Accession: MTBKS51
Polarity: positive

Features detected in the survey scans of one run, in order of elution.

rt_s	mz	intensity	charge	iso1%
966	434.362	6.0e1	-	-
966	394.338	5.6e1	-	-
966	378.290	5.5e1	-	-
966	713.610	4.6e1	-	-
966	282.274	4.1e1	-	-
967	427.383	8.5e1	-	-
967	595.580	7.8e1	-	-
967	554.436	7.7e1	-	-
967	689.536	4.8e1	-	-
967	716.686	3.8e1	-	-
967	515.416	1.1e2	-	-
967	582.579	1.1e2	1	59
967	599.498	9.6e1	-	-
967	450.389	9.0e1	-	-
967	657.547	8.5e1	-	-
967	389.282	8.2e1	-	-
967	681.432	7.5e1	1	58
967	694.606	7.3e1	-	-
967	539.409	6.1e1	-	-
967	339.267	5.5e1	-	-
967	103.957	4.9e1	-	-
968	537.505	1.5e2	-	-
968	568.568	1.4e2	-	-
968	493.433	1.4e2	-	-
968	505.439	1.3e2	-	-
968	377.291	1.3e2	-	-
968	439.378	1.1e2	-	-
968	616.574	1.0e2	-	-
968	555.451	1.0e2	-	-
968	569.466	9.2e1	-	-
968	476.405	9.2e1	-	-
968	462.382	8.3e1	-	-
968	533.375	8.2e1	-	-
968	597.494	8.1e1	-	-
968	541.544	7.2e1	-	-
968	655.554	6.8e1	-	-
968	149.023	5.4e1	-	-
968	186.980	4.7e1	-	-
968	223.983	4.4e1	-	-
968	543.447	1.2e2	-	-
968	490.419	9.8e1	-	-
968	499.398	9.6e1	-	-
968	273.164	7.6e1	-	-
968	528.546	5.5e1	-	-
969	556.441	1.3e2	-	-
969	587.492	1.2e2	-	-
969	632.599	1.1e2	-	-
969	511.489	1.0e2	-	-
969	585.489	9.7e1	-	-
969	439.388	8.5e1	-	-
969	662.640	7.6e1	-	-
969	703.544	6.8e1	-	-
969	217.102	6.4e1	-	-
969	102.084	6.3e1	-	-
969	412.373	6.0e1	-	-
969	352.291	5.1e1	-	-
969	477.402	1.4e2	-	-
969	553.544	1.2e2	-	-
969	429.309	7.4e1	-	-
969	511.395	7.4e1	-	-
969	419.320	6.3e1	-	-
969	385.281	6.0e1	-	-
969	472.371	4.8e1	-	-
970	435.358	1.3e2	-	-
970	539.524	1.2e2	-	-
970	648.617	1.1e2	-	-
970	421.345	1.0e2	-	-
970	612.509	1.0e2	-	-
970	629.532	8.4e1	-	-
970	630.582	8.2e1	-	-
970	389.285	7.6e1	-	-
970	609.496	6.3e1	-	-
970	630.465	5.5e1	-	-
970	337.245	3.9e1	-	-
970	103.958	3.9e1	-	-
970	498.391	1.4e2	-	-
970	487.379	1.4e2	-	-
970	602.554	1.4e2	-	-
970	491.421	1.3e2	-	-
970	467.415	1.1e2	-	-
970	363.274	1.0e2	-	-
970	488.395	8.1e1	-	-
970	637.616	6.7e1	-	-
970	474.378	6.2e1	-	-
970	364.272	4.3e1	-	-
970	486.491	4.3e1	-	-
970	679.454	3.9e1	-	-
970	686.182	3.7e1	-	-
970	195.121	3.4e1	-	-
971	533.460	1.3e2	-	-
971	464.398	1.0e2	-	-
971	585.478	1.0e2	-	-
971	415.298	9.3e1	-	-
971	626.546	9.0e1	-	-
971	284.294	6.7e1	-	-
971	349.275	6.1e1	-	-
971	747.548	4.9e1	-	-
971	692.697	4.4e1	-	-
971	482.828	4.4e1	-	-
971	479.415	1.4e2	-	-
971	505.432	1.3e2	-	-
971	453.400	1.1e2	-	-
971	593.577	8.9e1	-	-
971	650.648	8.6e1	-	-
971	313.235	7.1e1	-	-
971	541.550	6.3e1	-	-
971	469.340	5.2e1	-	-
971	542.560	5.1e1	-	-
972	452.395	1.1e2	-	-
972	530.454	1.1e2	-	-
972	584.488	1.0e2	-	-
972	611.506	8.3e1	-	-
972	568.463	7.9e1	-	-
972	627.526	7.8e1	-	-
972	427.374	7.6e1	-	-
972	431.333	6.1e1	-	-
972	683.588	5.2e1	-	-
972	514.520	3.9e1	-	-
972	556.447	1.4e2	-	-
972	591.543	1.1e2	-	-
972	490.410	1.1e2	-	-
972	499.390	1.1e2	-	-
972	541.440	9.8e1	-	-
972	476.398	9.1e1	-	-
972	698.594	8.5e1	-	-
972	672.523	7.2e1	-	-
972	658.615	6.1e1	-	-
972	387.268	5.7e1	-	-
972	499.490	3.8e1	-	-
973	547.484	1.1e2	-	-
973	644.593	9.6e1	-	-
973	650.632	9.5e1	-	-
973	471.365	8.2e1	-	-
973	448.366	7.9e1	-	-
973	502.417	7.1e1	-	-
973	609.603	6.8e1	-	-
973	577.390	6.4e1	-	-
973	500.393	6.2e1	-	-
973	143.961	5.0e1	-	-
973	141.982	3.8e1	-	-
973	424.359	1.5e2	-	-
973	487.370	1.5e2	-	-
973	581.565	1.2e2	-	-
973	411.353	1.1e2	-	-
973	569.463	1.1e2	-	-
973	632.593	9.7e1	-	-
973	446.343	8.5e1	-	-
973	429.316	7.1e1	-	-
973	457.350	6.9e1	-	-
973	660.488	6.7e1	-	-
973	744.577	5.2e1	-	-
974	506.451	1.3e2	-	-
974	586.520	1.1e2	-	-
974	634.615	1.0e2	-	-
974	422.361	8.3e1	-	-
974	460.365	7.3e1	-	-
974	746.551	7.1e1	-	-
974	511.387	6.9e1	-	-
974	649.641	6.1e1	-	-
974	338.337	6.0e1	-	-
974	519.451	1.5e2	-	-
974	579.550	1.3e2	-	-
974	463.387	1.3e2	-	-
974	451.382	1.2e2	-	-
974	443.331	1.2e2	-	-
974	446.352	7.0e1	-	-
974	555.559	6.4e1	-	-
974	717.544	4.4e1	-	-
974	358.262	4.0e1	-	-
974	382.337	3.7e1	-	-
975	501.398	1.0e2	-	-
975	610.611	9.0e1	-	-
975	146.981	7.8e1	-	-
975	474.386	6.7e1	-	-
975	424.364	1.4e2	-	-
975	543.434	1.3e2	-	-
975	603.519	1.3e2	-	-
975	489.402	1.2e2	-	-
975	628.536	1.2e2	-	-
975	621.568	1.1e2	-	-
975	627.537	8.4e1	-	-
975	516.423	8.4e1	-	-
975	434.362	7.3e1	-	-
975	319.292	6.7e1	-	-
975	539.414	6.6e1	-	-
975	652.660	5.4e1	-	-
975	499.502	4.3e1	-	-
975	343.300	3.9e1	-	-
976	535.487	1.4e2	-	-
976	498.398	1.4e2	-	-
976	475.386	1.3e2	-	-
976	436.375	9.8e1	-	-
976	703.543	8.7e1	-	-
976	354.284	7.6e1	-	-
976	698.579	7.3e1	-	-
976	474.377	7.0e1	-	-
976	790.595	5.7e1	-	-
976	610.173	4.7e1	-	-
976	384.346	3.6e1	-	-
976	605.531	1.4e2	-	-
